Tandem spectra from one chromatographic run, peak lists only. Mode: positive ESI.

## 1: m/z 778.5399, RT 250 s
81.0336	23
86.0603	46
124.9683	64
146.9536	235
184.0496	999
185.0515	66
223.0419	33
299.0464	29
355.0633	46
439.2080	23
459.2163	23
481.2325	21
547.4667	35
549.4899	24
573.4819	89
574.4937	22
595.4692	207
596.4739	108
597.4668	46
719.4647	140
720.4686	105
721.4883	20
722.4942	21
778.5390	146

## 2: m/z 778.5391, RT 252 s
86.0597	48
124.9686	25
146.9535	313
184.0505	999
185.0537	68
311.2501	22
371.0869	22
547.4713	37
573.4972	103
574.4926	42
595.4659	238
596.4691	95
597.4844	37
719.4661	166
720.4700	40
721.4828	21
775.4539	24
778.5463	155

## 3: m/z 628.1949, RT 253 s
73.0074	67
91.0220	51
149.0179	33
167.0300	90
223.0445	466
224.0453	90
225.0245	238
226.0241	57
266.9840	52
281.0367	47
284.9952	394
285.9957	102
286.9928	58
297.0689	90
299.0486	550
300.0491	144
301.0470	86
303.0071	85
355.0600	999
356.0608	293
357.0579	194
359.0189	301
360.0193	101
361.0177	53
371.0922	180
372.0936	71
373.0750	75
429.0826	74

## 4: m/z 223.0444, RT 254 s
73.0079	75
152.9777	66
154.9923	42
164.9597	52
167.0289	63
169.0113	328
170.9891	133
177.9318	49
190.9788	484
191.9809	73
192.9758	65
194.9733	61
196.9538	135
197.9543	68
198.9713	71
206.9742	49
207.0105	386
208.0095	52
208.9916	999
209.9911	333
210.9918	114
214.9641	139
216.9828	46

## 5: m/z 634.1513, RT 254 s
123.0107	87
167.0279	81
223.0452	245
224.0425	196
225.0401	104
226.0240	115
227.0225	148
227.0466	73
228.0229	104
285.0031	94
285.9951	154
286.9922	179
299.0525	158
300.0450	137
301.0475	226
302.0506	86
329.1566	84
355.0587	246
356.0591	202
357.0587	297
358.0572	269
359.0517	86
361.0193	118
362.0222	137
372.0903	82
373.0897	80
375.0773	77
634.1512	999

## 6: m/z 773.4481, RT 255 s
111.0480	7
143.0431	8
167.0815	26
168.0857	9
181.0998	5
185.0939	37
186.0973	11
199.1117	9
207.0779	6
369.2189	8
370.2191	7
391.2005	23
392.2083	5
405.2177	19
575.3189	9
589.3338	19
590.3339	5
770.5015	10
773.4476	999

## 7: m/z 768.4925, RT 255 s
93.0352	26
111.0480	116
121.0693	35
125.0286	29
125.0655	57
143.0420	167
149.0676	20
167.0816	665
168.0852	66
181.0985	217
182.1010	30
183.0783	44
185.0941	999
186.0977	90
199.1112	283
200.1151	31
203.1068	58
327.1704	28
351.2061	77
352.2102	21
365.2213	32
369.2180	350
370.2206	84
383.2348	131
384.2367	28
553.3347	21
567.3508	34
768.4921	338

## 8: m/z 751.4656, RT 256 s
86.0611	26
111.0471	76
111.0846	20
112.0499	25
124.9678	25
125.0281	35
125.0644	55
137.1031	25
143.0435	43
146.9537	216
167.0816	245
168.0851	24
181.0978	39
184.0498	999
185.0950	265
186.0974	25
199.1102	68
369.2199	40
439.2196	35
477.3163	21
547.4652	81
569.4538	222
570.4543	40
571.4553	24
693.4423	81
694.4473	41

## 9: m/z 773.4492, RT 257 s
146.9546	21
167.0793	32
184.0500	51
185.0944	17
203.1068	11
207.0783	10
223.0436	29
251.1094	10
278.1736	10
297.0677	20
299.0486	39
300.0499	11
314.2669	11
355.0617	48
359.0180	34
391.2004	18
392.2149	10
405.2234	18
407.1938	13
573.4827	28
589.3304	26
590.3334	16
595.4714	19
715.4528	10
719.4590	11
770.4990	18
771.4819	18
773.4479	999

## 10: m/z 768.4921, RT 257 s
93.0324	158
111.0458	95
123.0131	73
139.0822	71
143.0427	94
146.9542	65
161.1065	94
167.0818	369
181.0975	109
184.0489	137
185.0940	999
186.0976	71
199.1098	234
203.1045	95
313.2586	238
323.1306	80
351.2051	94
369.2175	584
370.2232	101
383.2320	162
384.2400	72
397.1774	65
597.4928	247
598.4841	98
765.4191	120
766.4184	121
766.4799	96
768.4983	269

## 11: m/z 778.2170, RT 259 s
146.9527	254
167.0332	62
184.0503	934
185.0979	58
186.0541	60
223.0443	259
224.0458	68
225.0257	138
284.9948	66
297.0729	52
299.0492	352
300.0473	110
301.0484	68
355.0601	999
356.0618	285
357.0592	211
359.0172	298
360.0190	64
371.0932	174
373.0714	98
429.0850	222
430.0869	84
547.4731	63
573.4854	115
595.4739	197
596.4786	66
719.4648	182
720.4745	93

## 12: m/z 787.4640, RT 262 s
125.0655	5
143.0428	5
167.0815	15
168.0847	5
181.0990	18
182.1020	6
185.0941	19
186.0977	7
199.1114	23
200.1148	8
383.2343	7
384.2369	7
405.2173	32
406.2205	7
589.3331	12
603.3508	11
784.5156	10
787.4637	999

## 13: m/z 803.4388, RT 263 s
146.9567	46
179.0411	35
184.0497	999
194.9838	50
209.0597	30
211.0728	33
213.0857	37
239.0732	35
355.1259	37
381.1777	37
599.5084	36
619.4666	32
621.4761	33
622.4892	41
745.4940	40
801.4692	68
803.4387	857

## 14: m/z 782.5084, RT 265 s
111.0480	80
121.0706	84
125.0296	51
125.0656	254
126.0680	59
143.0427	166
146.9551	98
163.0859	46
167.0809	506
168.0866	69
181.0987	587
182.1024	79
184.0509	760
185.0529	78
185.0937	999
186.0989	146
199.1114	836
200.1141	186
365.2256	48
369.2207	138
370.2206	40
383.2344	446
384.2382	145
405.2180	40
596.4753	41
597.4876	44
779.5387	59
782.5073	555

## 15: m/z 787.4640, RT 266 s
184.0514	145
185.0479	25
185.0919	20
186.0967	29
194.9800	214
199.1138	21
207.1172	20
281.1271	20
313.2593	54
405.2139	47
561.4434	28
589.3377	25
597.4882	104
598.4962	41
606.4876	20
607.4109	20
615.2639	21
619.4698	38
784.5236	24
785.6272	23
787.4649	999

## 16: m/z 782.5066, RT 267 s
86.0594	41
98.9505	36
111.0500	49
124.9686	48
139.0802	45
146.9538	143
167.0823	108
181.0999	91
182.0995	37
184.0502	999
185.0516	39
185.0946	140
186.0559	37
199.1113	250
237.0941	37
323.1328	45
327.1692	42
383.2359	178
409.1747	36
441.2345	47
547.4744	36
548.4715	43
549.4789	61
574.4766	34
597.4788	95
779.2427	36
780.5476	36
782.5182	116

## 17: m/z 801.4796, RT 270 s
125.0644	19
143.0430	6
146.9545	11
181.1017	27
182.1003	21
184.0503	32
185.0949	7
199.1103	33
200.1149	8
221.0951	7
383.2324	8
405.2219	15
406.2253	8
419.2322	16
431.1943	5
463.2252	5
603.3517	27
604.3514	5
798.5264	7
799.4590	5
799.5193	5
801.4807	999

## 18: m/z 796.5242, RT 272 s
107.0526	32
111.0480	39
125.0285	22
125.0652	219
126.0692	22
135.0877	24
139.0840	27
143.0426	106
167.0816	186
181.0988	701
182.1027	75
185.0940	337
186.0972	39
199.1113	999
200.1142	119
365.2230	45
383.2344	262
384.2386	69
397.2504	77
419.2334	21
581.3660	23
796.5250	382

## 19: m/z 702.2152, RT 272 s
91.0215	57
149.0164	43
167.0304	135
223.0444	381
224.0465	82
225.0246	172
281.0370	65
284.9950	299
285.9960	79
297.0687	92
299.0490	587
300.0490	151
301.0474	77
303.0069	66
341.0092	56
355.0598	999
356.0606	361
357.0578	148
359.0189	533
360.0184	171
361.0170	99
371.0922	221
372.0928	87
373.0726	103
429.0820	161
430.0838	75
431.0794	58
445.1145	43

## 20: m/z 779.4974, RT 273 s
111.0473	66
125.0287	55
125.0662	259
139.0830	77
143.0429	115
146.9527	142
162.9516	78
164.9680	59
167.0820	207
181.0982	665
182.0998	65
184.0502	999
185.0545	82
185.0938	215
199.1111	485
200.1150	96
201.1097	42
209.0926	43
349.1885	42
351.1703	39
383.2297	85
547.4692	99
573.4907	86
596.4694	92
597.4748	68
719.4714	106
720.4741	40
777.5699	231

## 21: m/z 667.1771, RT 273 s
73.0070	115
91.0206	123
149.0179	64
167.0303	271
179.0471	65
221.0686	88
225.0200	325
226.9991	72
237.0934	67
239.0762	452
284.9958	209
286.0006	112
299.0480	225
300.0552	84
323.1336	67
341.0054	120
342.9858	91
355.0630	169
359.0190	999
360.0191	327
361.0158	282
373.0736	77
420.9854	72
429.0807	157
439.1914	77
496.2653	203
497.2722	78
553.3316	99

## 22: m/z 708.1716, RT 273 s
123.0078	100
123.0855	101
137.0244	92
184.0417	92
209.0555	79
223.0444	84
224.0437	138
226.0204	99
285.0013	85
297.0668	112
299.0459	202
300.0482	83
301.0493	201
302.0480	162
304.0069	84
343.1639	100
355.0622	149
356.0634	207
357.0620	414
358.0552	361
359.0207	92
359.0596	312
360.0060	83
361.0198	111
375.0665	85
521.4547	333
522.4545	213
708.1709	999

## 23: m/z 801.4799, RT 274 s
86.0624	10
107.0481	6
125.0653	8
126.0679	8
167.0824	8
181.0605	7
181.0986	40
182.1026	23
184.0504	86
185.0940	16
186.0963	6
199.1121	35
200.1138	29
201.1150	6
221.0953	8
295.1389	7
383.2315	8
397.1818	7
405.2158	32
406.2209	6
419.2375	29
483.2121	6
509.2929	6
603.3527	29
604.3506	7
798.5406	7
799.5463	8
801.4788	999

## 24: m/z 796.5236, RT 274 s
111.0494	57
125.0299	25
125.0655	300
126.0680	47
135.0874	28
143.0408	128
153.1026	26
163.0864	70
167.0806	199
168.0842	50
181.0988	750
182.1011	29
184.0508	88
185.0947	371
199.1113	999
200.1165	61
213.1270	29
365.2205	40
366.2267	29
383.2356	225
384.2333	134
397.2515	101
443.2102	32
495.2701	28
581.3634	54
603.3427	26
793.4897	27
796.5284	376

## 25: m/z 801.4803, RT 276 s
86.0586	23
135.0851	24
167.0829	35
182.1066	23
184.0508	186
199.1089	45
209.0562	22
253.0878	22
277.1554	24
397.2531	21
405.2231	25
419.2305	42
603.3387	22
801.4803	999

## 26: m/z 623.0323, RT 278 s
235.1107	47
287.9288	49
289.9359	60
309.9395	45
329.9433	47
331.9429	66
333.9392	61
349.9606	42
351.9511	78
352.9398	47
353.9449	51
393.9625	129
394.9695	67
395.9569	50
413.9704	72
415.9646	138
416.9559	68
455.9817	153
457.9763	93
475.9867	250
477.9850	336
478.9825	38
519.9908	38
540.0032	999
541.0042	126
558.0172	431
621.3381	48
623.0334	801

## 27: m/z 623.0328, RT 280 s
125.9643	60
167.9782	53
245.9183	51
287.9326	41
289.9297	102
292.9096	45
309.9380	45
311.9369	44
329.9461	55
331.9426	129
351.9493	91
352.9318	50
354.9264	45
391.9666	44
393.9619	229
413.9716	151
415.9634	119
416.9532	67
455.9815	154
457.9783	46
475.9865	202
477.9849	383
540.0034	935
541.0077	164
558.0146	230
559.0123	44
621.4272	59
623.0325	999

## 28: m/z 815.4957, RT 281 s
125.0656	14
126.0708	5
181.0992	51
182.1031	21
198.9525	10
199.1116	68
200.1150	26
201.1177	10
221.0963	8
397.2508	8
398.2536	11
419.2339	28
420.2349	11
617.3636	24
618.3647	8
811.5332	6
812.5468	11
813.4701	8
813.5518	5
815.4954	999

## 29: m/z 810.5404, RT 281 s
107.0527	29
125.0655	199
139.0840	25
143.0432	49
163.0864	22
181.0986	732
182.1026	78
184.0494	37
199.1113	999
200.1146	126
379.2397	25
397.2501	158
398.2545	32
595.3884	21
810.5402	277

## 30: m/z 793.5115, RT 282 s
107.0536	42
109.0645	54
121.0706	46
125.0649	304
135.0888	43
137.0269	57
143.0457	41
163.0854	94
181.0995	784
182.1025	63
184.0468	64
194.9814	999
195.9831	57
199.1117	681
200.1142	90
237.0834	45
239.2139	44
313.2643	46
314.2710	41
327.1298	46
355.0700	58
398.2546	66
597.4900	119
598.4861	119
619.4720	60
620.4678	40
790.4593	67
791.4877	153

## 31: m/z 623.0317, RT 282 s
125.9640	50
167.9756	42
197.0564	41
269.9185	48
287.9373	47
289.9311	49
291.9253	41
308.9207	48
309.9382	96
331.9431	150
333.9416	74
351.9489	83
393.9633	298
413.9702	154
414.9653	51
415.9693	254
435.9762	46
455.9809	206
475.9904	191
476.9856	44
477.9846	415
478.9847	40
494.0069	54
496.0053	42
540.0032	999
541.0096	228
558.0170	277
623.0314	952

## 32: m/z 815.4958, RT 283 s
125.0658	24
126.0717	9
167.0824	14
181.0592	6
181.0973	45
182.1012	17
183.1043	6
184.0475	7
198.9527	24
199.1109	25
200.1181	13
213.1286	7
221.0918	21
278.1715	8
369.1599	6
397.2511	8
398.2514	9
419.2326	25
420.2290	9
485.2519	7
617.3694	27
813.3972	11
813.4724	29
813.5509	7
815.4960	999

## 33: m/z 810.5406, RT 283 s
107.0532	105
125.0642	271
139.0870	39
143.0422	107
145.0731	54
146.9573	39
167.0834	124
181.0999	788
182.0995	121
184.0489	426
185.0934	57
195.1189	65
197.0550	43
199.1104	999
200.1131	157
213.1286	180
217.1227	43
341.1512	46
383.2343	99
397.2525	150
398.2556	56
419.2412	47
467.2687	40
511.2392	42
595.3830	44
808.5941	44
810.5432	408

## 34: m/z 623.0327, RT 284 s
123.0090	41
181.0606	38
197.0616	36
211.0716	36
289.9302	93
290.9145	66
323.1392	35
331.9430	53
351.9511	46
352.9374	48
353.9413	47
391.9730	36
393.9595	211
413.9699	123
414.9637	62
415.9655	140
455.9804	197
456.9834	38
457.9821	66
475.9903	246
477.9867	384
478.9853	49
495.9931	42
540.0051	851
541.0082	137
558.0169	315
621.4208	67
623.0336	999

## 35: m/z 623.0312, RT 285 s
204.9517	48
245.9195	46
246.9072	55
247.9128	77
269.9237	59
289.9282	116
292.9097	66
329.9423	62
331.9514	94
333.9385	59
351.9442	132
353.9479	70
373.9580	115
393.9632	254
411.9714	47
413.9666	162
415.9671	146
455.9788	148
457.9783	108
475.9884	247
477.9846	376
478.9898	49
540.0024	953
541.0052	104
558.0140	325
559.0123	82
621.4210	69
623.0302	999

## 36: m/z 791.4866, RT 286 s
171.0927	61
192.9648	45
194.9809	999
223.0764	43
435.1595	42
449.2078	51
597.4830	214
598.4972	67
599.4944	51
619.4728	171
620.4768	49
791.4907	188

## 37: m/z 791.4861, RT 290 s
123.0114	40
177.0637	41
194.9805	999
313.2573	92
415.2255	39
489.2582	55
597.4952	135
599.5001	53
619.4669	43
620.4752	83
791.4924	158

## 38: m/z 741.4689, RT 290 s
137.0312	34
176.9678	97
184.0495	116
194.9811	999
198.9546	62
223.0768	61
309.1166	51
349.1853	36
397.1728	34
487.2348	37
547.4713	147
548.4716	44
549.4861	108
569.4551	58
570.4492	32
571.4525	55
587.4565	38
685.4088	29
738.4241	51
739.3700	32
739.4492	29

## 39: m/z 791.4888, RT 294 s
81.0314	43
176.9694	46
177.0675	34
194.9803	999
209.0934	34
313.2650	67
489.2649	67
551.3053	34
597.4896	85
598.4930	70
599.4960	40
619.4701	131
620.4731	45
621.4803	42
791.4815	151

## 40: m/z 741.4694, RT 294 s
91.0214	56
149.0169	163
167.0312	408
168.0326	55
194.9809	285
221.0658	49
225.0240	298
239.0780	329
240.0772	65
281.0384	110
284.9959	126
299.0480	999
300.0500	324
301.0451	185
344.9659	216
345.9640	54
346.9637	48
355.0594	188
356.0597	59
357.0570	56
359.0181	628
360.0195	213
361.0164	105
415.0297	304
416.0294	117
417.0295	89
429.0838	104
430.0846	52

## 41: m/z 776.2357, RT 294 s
149.0175	43
167.0300	103
223.0442	304
224.0448	64
225.0247	128
239.0772	47
281.0369	49
284.9955	245
285.9961	68
297.0687	101
299.0486	550
300.0501	142
301.0457	74
303.0067	41
341.0060	47
355.0600	999
356.0600	320
357.0578	187
359.0187	455
360.0194	155
361.0165	75
371.0923	279
372.0940	95
373.0783	89
429.0819	207
430.0825	77
431.0811	54
445.1156	80

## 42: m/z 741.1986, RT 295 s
73.0078	48
147.0384	46
149.0178	168
167.0305	401
168.0314	43
194.9808	123
221.0658	46
225.0235	245
226.0237	50
239.0774	318
240.0789	68
281.0372	108
284.9945	103
299.0486	999
300.0497	302
301.0453	133
341.0054	69
344.9659	165
345.9673	50
355.0601	178
356.0595	49
359.0185	578
360.0193	159
361.0154	88
415.0303	211
416.0292	58
417.0287	45
429.0828	82

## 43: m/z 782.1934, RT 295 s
167.0305	47
184.0508	70
223.0443	138
224.0467	41
225.0411	86
284.9950	64
285.9951	61
286.9934	94
299.0493	185
300.0509	114
301.0474	176
302.0450	68
355.0598	196
356.0610	205
357.0580	374
358.0584	167
359.0178	128
359.0556	86
360.0207	128
361.0173	137
362.0203	111
371.0925	62
372.0902	69
373.0898	61
374.0887	69
431.0805	87
432.0795	58
782.1911	999

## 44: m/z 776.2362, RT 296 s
91.0224	49
167.0304	141
223.0442	220
224.0469	87
225.0244	96
281.0366	37
284.9955	240
285.9968	72
286.9976	39
297.0710	73
299.0479	556
300.0480	125
301.0470	52
303.0088	48
341.0092	47
355.0602	999
356.0602	359
357.0579	155
359.0184	407
360.0205	140
361.0143	88
371.0931	252
372.0933	69
373.0797	74
415.0323	38
429.0836	173
430.0797	50
445.1137	38

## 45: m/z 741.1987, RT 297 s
80.0105	44
149.0159	81
167.0309	181
168.0330	54
184.0520	104
192.9656	58
194.9814	999
197.0557	45
225.0261	117
239.0773	163
240.0776	68
284.9996	71
299.0486	432
300.0512	142
301.0473	122
341.0069	56
344.9673	99
355.0654	57
359.0194	362
360.0183	124
361.0167	56
415.0269	119
417.0240	56
429.0834	61
547.4647	99
549.4871	178
550.4955	53
569.4565	49

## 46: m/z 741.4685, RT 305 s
95.0505	45
123.0109	38
123.0858	41
135.0870	37
179.0438	53
184.0519	47
192.9649	67
194.9803	999
196.9864	48
198.9581	41
209.0630	46
237.0873	87
237.2074	38
281.1183	46
295.1337	40
355.0608	42
397.1650	38
413.1827	60
487.2365	55
496.2639	53
547.4661	201
548.4700	49
549.4812	157
550.4842	57
569.4501	62
587.4647	61
738.4334	37
741.4689	77

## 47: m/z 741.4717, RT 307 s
95.0502	29
121.0677	29
123.0092	34
133.0558	34
184.0490	63
192.9673	48
194.9812	999
195.0805	28
237.2019	54
311.2496	44
397.1826	36
487.2383	47
547.4671	113
548.4763	43
549.4868	113
550.4836	65
551.3246	36
551.5013	27
569.4589	112
571.4630	42
679.4442	28
738.3884	27

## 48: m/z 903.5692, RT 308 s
181.0615	66
292.1437	46
503.2361	219
504.2566	63
521.2552	150
522.2550	55
537.2484	270
538.2516	317
539.2591	169
565.2426	588
566.2445	190
581.2566	87
582.2700	64
606.2471	47
607.2524	230
624.2561	121
625.2644	999
626.2698	572
627.2758	105
843.5485	63
885.5588	285
886.5693	183
903.5710	630

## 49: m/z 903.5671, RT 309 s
123.0101	54
425.2028	66
503.2466	137
504.2442	53
521.2514	88
537.2482	278
538.2555	518
539.2535	202
540.2713	74
548.2401	57
565.2408	494
566.2499	96
567.2383	47
581.2744	172
582.2769	82
606.2440	101
607.2562	259
608.2609	58
624.2644	79
625.2648	999
626.2680	282
627.2742	106
800.5626	91
885.5575	287
886.5716	170
903.5696	551

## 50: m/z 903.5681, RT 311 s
503.2381	129
504.2343	61
521.2483	52
537.2484	251
538.2541	483
539.2560	141
540.2615	95
547.2316	65
565.2420	290
566.2402	138
581.2794	85
607.2565	214
608.2602	69
624.2520	72
625.2675	999
626.2652	392
885.5577	186
886.5577	339
903.5718	574

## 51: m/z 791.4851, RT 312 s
132.1089	45
139.0866	41
143.0571	49
192.9644	35
194.9802	999
196.9820	57
267.1035	56
313.2646	116
385.1892	45
419.2195	35
431.2043	37
465.2469	43
479.2144	124
480.2147	60
597.4853	123
598.4856	58
599.4823	49
619.4662	160
791.4825	218

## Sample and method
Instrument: impact HD
Sample: run type: blank
Dataset: Pseudo-nitzschia multistriata
Repository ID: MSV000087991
